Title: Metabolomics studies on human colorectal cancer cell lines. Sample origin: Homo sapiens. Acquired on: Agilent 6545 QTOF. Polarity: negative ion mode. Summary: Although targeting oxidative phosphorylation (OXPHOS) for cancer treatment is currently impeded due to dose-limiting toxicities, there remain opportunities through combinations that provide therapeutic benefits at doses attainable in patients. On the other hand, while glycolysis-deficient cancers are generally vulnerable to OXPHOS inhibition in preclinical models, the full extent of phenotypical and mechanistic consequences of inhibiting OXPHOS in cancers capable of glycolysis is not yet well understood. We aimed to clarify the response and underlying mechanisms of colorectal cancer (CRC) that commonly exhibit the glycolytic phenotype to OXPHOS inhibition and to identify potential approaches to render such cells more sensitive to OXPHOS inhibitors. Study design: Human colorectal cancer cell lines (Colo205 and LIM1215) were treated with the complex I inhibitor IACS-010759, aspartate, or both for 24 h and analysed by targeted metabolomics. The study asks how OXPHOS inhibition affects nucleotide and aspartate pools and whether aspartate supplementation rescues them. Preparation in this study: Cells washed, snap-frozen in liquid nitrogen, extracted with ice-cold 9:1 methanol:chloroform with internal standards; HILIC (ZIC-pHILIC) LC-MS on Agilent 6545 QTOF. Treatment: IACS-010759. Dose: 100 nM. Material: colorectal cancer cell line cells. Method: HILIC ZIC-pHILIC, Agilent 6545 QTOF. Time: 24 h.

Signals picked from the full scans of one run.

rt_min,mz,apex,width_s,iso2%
27.14,238.129,4.7e3,7,-
27.14,487.901,2.6e3,4,-
27.14,174.959,2.5e3,7,-
27.14,189.046,2.4e3,12,-
27.15,376.030,2.3e3,101,-
27.18,325.540,2.5e3,28,-
27.19,641.832,2.9e3,101,-
27.20,174.956,3.5e3,20,-
27.21,197.961,3.1e3,7,-
27.21,469.943,2.7e3,110,-
27.23,436.108,6.5e3,6,-
27.23,303.542,2.3e3,6,-
27.23,956.971,2.3e3,282,-
27.24,334.859,2.3e3,102,-
27.25,329.092,3.2e3,151,-
27.25,325.544,2.4e3,5,-
27.27,335.042,3.9e3,9,-
27.27,174.955,3.5e3,3,-
27.27,303.544,3.1e3,53,-
27.28,544.870,3.0e3,30,-
27.29,389.914,3.7e3,19,-
27.29,418.098,2.9e3,4,-
27.29,426.579,2.8e3,60,-
27.30,258.940,3.8e3,17,-
27.31,434.098,6.7e3,97,-
27.31,249.994,3.1e3,90,-
27.31,196.910,2.2e3,9,-
27.32,640.832,6.6e3,112,-
27.32,389.891,6.5e3,147,-
27.32,410.900,4.1e3,120,-
27.33,326.030,3.9e3,15,-
27.36,174.971,2.5e3,5,-
27.37,208.042,4.5e3,148,-
27.38,409.901,8.1e3,145,-
27.38,198.969,6.3e3,16,-
27.38,257.924,3.0e3,16,-
27.40,198.954,9.4e3,16,-
27.40,642.830,2.7e3,109,-
27.42,390.911,3.0e3,16,-
27.45,426.079,5.5e3,107,-
27.45,344.062,4.5e3,14,-
27.45,468.867,4.0e3,124,-
27.46,390.889,5.3e3,80,-
27.46,467.891,2.4e3,27,-
27.47,164.035,1.1e4,172,-
27.47,564.855,8.9e3,118,21
27.48,335.043,3.9e3,9,-
27.48,451.077,3.0e3,93,-
27.49,347.103,4.4e3,119,-
27.49,347.125,2.5e3,12,-
27.50,466.892,7.5e3,50,-
27.51,563.856,9.0e3,121,-
27.52,436.109,6.3e3,9,-
27.52,389.913,3.3e3,18,-
27.52,545.843,2.2e3,70,-
27.54,251.049,2.4e3,47,-
27.56,336.918,3.9e3,14,-
27.56,234.923,2.4e3,26,-
27.57,326.036,4.5e3,20,-
27.57,490.068,2.2e3,46,-
27.57,489.091,2.2e3,26,-
27.58,544.844,6.0e3,115,-
27.59,257.927,2.2e3,11,-
27.59,417.572,2.2e3,5,-
27.60,344.041,7.1e3,148,-
27.60,344.062,4.0e3,6,-
27.60,147.028,2.7e3,211,-
27.60,362.054,2.7e3,9,-
27.62,198.970,5.7e3,12,-
27.63,390.911,2.8e3,12,-
27.63,325.538,2.6e3,7,-
27.65,165.036,3.7e3,124,-
27.66,343.054,2.2e3,40,-
27.68,396.887,2.2e3,5,-
27.69,325.045,2.4e3,25,-
27.69,242.103,2.2e3,50,-
27.71,325.538,2.8e3,14,-
27.71,373.082,2.7e3,79,-
27.72,335.046,3.6e3,5,-
27.72,233.039,3.5e3,101,-
27.72,412.113,3.4e3,11,-
27.73,78.978,2.6e3,45,-
27.74,396.864,4.2e3,56,-
27.76,198.956,9.7e3,23,-
27.76,335.040,3.9e3,34,-
27.76,413.099,3.6e3,88,-
27.76,293.898,3.2e3,34,-
27.76,60.994,2.4e3,51,-
27.80,238.127,7.6e3,88,-
27.80,474.842,3.4e3,36,-
27.80,414.875,2.7e3,41,-
27.81,352.865,2.7e3,19,-
27.81,306.096,2.2e3,26,-
27.82,306.076,4.8e3,72,-
27.83,418.099,3.3e3,8,-
27.83,188.109,2.2e3,52,-
27.85,334.544,4.4e3,60,-
27.85,312.549,2.6e3,24,-
27.85,396.888,2.2e3,5,-
27.87,489.066,4.6e3,57,-
